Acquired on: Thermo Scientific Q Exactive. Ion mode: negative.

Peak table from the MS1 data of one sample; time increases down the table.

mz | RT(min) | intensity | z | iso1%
87.003 | 3.73 | 4.9e4 | - | -
144.100 | 3.74 | 9.9e4 | - | -
255.361 | 3.74 | 7.4e4 | - | -
158.046 | 3.74 | 5.4e4 | - | -
356.171 | 3.76 | 2.4e5 | 1 | 18
255.101 | 3.76 | 6.6e4 | - | -
181.941 | 3.76 | 5.8e4 | - | -
158.125 | 3.77 | 3.9e5 | - | -
236.105 | 3.77 | 2.6e5 | 1 | 14
221.154 | 3.77 | 1.9e5 | 1 | 15
96.960 | 3.77 | 1.1e5 | - | -
159.000 | 3.78 | 4.5e4 | - | -
264.008 | 3.79 | 1.9e5 | - | -
114.936 | 3.79 | 1.4e5 | - | -
200.093 | 3.79 | 4.5e4 | - | -
257.240 | 3.80 | 6.2e4 | - | -
157.053 | 3.80 | 5.8e4 | - | -
241.217 | 3.81 | 1.1e5 | - | -
100.992 | 3.81 | 7.0e4 | - | -
158.124 | 3.84 | 3.7e5 | - | -
157.998 | 3.84 | 1.8e5 | - | -
158.123 | 3.86 | 1.4e5 | - | -
165.040 | 3.88 | 6.8e4 | - | -
143.990 | 3.89 | 8.3e4 | - | -
157.998 | 3.91 | 2.4e5 | 1 | 10
157.998 | 3.93 | 2.2e5 | 1 | 11
114.936 | 3.96 | 1.0e5 | - | -
96.960 | 3.99 | 2.5e5 | - | -
100.992 | 4.01 | 9.2e4 | - | -
179.035 | 4.04 | 3.7e5 | 1 | 11
157.997 | 4.04 | 2.8e5 | - | -
181.077 | 4.04 | 2.4e5 | 1 | 13
249.051 | 4.04 | 2.1e5 | 1 | 14
145.087 | 4.04 | 4.1e4 | - | -
107.050 | 4.06 | 1.2e5 | - | -
336.898 | 4.06 | 9.7e4 | - | -
365.117 | 4.06 | 9.6e4 | - | -
213.186 | 4.06 | 9.2e4 | - | -
276.931 | 4.06 | 8.2e4 | - | -
157.024 | 4.06 | 8.1e4 | - | -
339.927 | 4.06 | 7.0e4 | - | -
300.968 | 4.06 | 6.8e4 | - | -
352.213 | 4.06 | 6.1e4 | 1 | 23
90.010 | 4.06 | 4.1e4 | - | -
103.028 | 4.06 | 3.9e4 | - | -
162.056 | 4.08 | 4.4e5 | 1 | 10
219.077 | 4.08 | 4.1e5 | 1 | 13
198.954 | 4.08 | 1.5e5 | - | -
297.243 | 4.08 | 1.2e5 | 1 | 20
105.046 | 4.08 | 6.8e4 | - | -
200.119 | 4.08 | 6.5e4 | - | -
282.073 | 4.08 | 6.2e4 | - | -
313.078 | 4.08 | 4.7e4 | - | -
146.966 | 4.11 | 2.5e5 | - | -
203.082 | 4.11 | 1.9e5 | 1 | 12
101.056 | 4.11 | 8.4e4 | - | -
153.067 | 4.11 | 4.2e4 | - | -
132.082 | 4.13 | 1.8e5 | 1 | 11
222.990 | 4.13 | 5.3e4 | - | -
213.015 | 4.13 | 4.1e4 | - | -
151.040 | 4.16 | 1.5e5 | - | -
512.268 | 4.16 | 8.7e4 | 1 | 30
105.979 | 4.16 | 7.9e4 | - | -
206.001 | 4.16 | 4.3e4 | - | -
163.113 | 4.16 | 4.1e4 | - | -
123.045 | 4.16 | 4.0e4 | - | -
102.028 | 4.18 | 2.7e5 | - | -
185.154 | 4.18 | 1.8e5 | 1 | 14
147.012 | 4.18 | 6.9e4 | - | -
205.062 | 4.18 | 6.5e4 | - | -
291.114 | 4.18 | 5.2e4 | - | -
163.076 | 4.21 | 4.2e5 | 1 | 12
269.212 | 4.21 | 2.3e5 | 1 | 14
157.998 | 4.21 | 2.2e5 | - | -
158.125 | 4.21 | 2.0e5 | - | -
221.104 | 4.21 | 1.5e5 | - | -
165.040 | 4.21 | 1.1e5 | - | -
191.979 | 4.21 | 8.9e4 | - | -
100.992 | 4.21 | 8.6e4 | - | -
249.088 | 4.21 | 8.4e4 | - | -
101.057 | 4.21 | 8.3e4 | - | -
205.160 | 4.21 | 7.1e4 | - | -
293.016 | 4.21 | 7.1e4 | - | -
391.288 | 4.21 | 6.5e4 | - | -
161.108 | 4.21 | 6.1e4 | - | -
196.025 | 4.21 | 6.0e4 | - | -
124.984 | 4.21 | 6.0e4 | - | -
209.154 | 4.21 | 5.3e4 | - | -
152.046 | 4.21 | 5.2e4 | - | -
120.057 | 4.21 | 4.5e4 | - | -
120.987 | 4.21 | 4.1e4 | - | -
333.091 | 4.23 | 4.2e5 | 1 | 15
159.056 | 4.23 | 4.1e5 | 1 | 9
181.017 | 4.23 | 1.4e5 | - | -
253.144 | 4.23 | 9.7e4 | - | -
108.045 | 4.23 | 8.6e4 | - | -
191.107 | 4.23 | 8.6e4 | - | -
312.908 | 4.23 | 8.2e4 | - | -
168.030 | 4.23 | 7.4e4 | - | -
331.094 | 4.23 | 7.2e4 | - | -
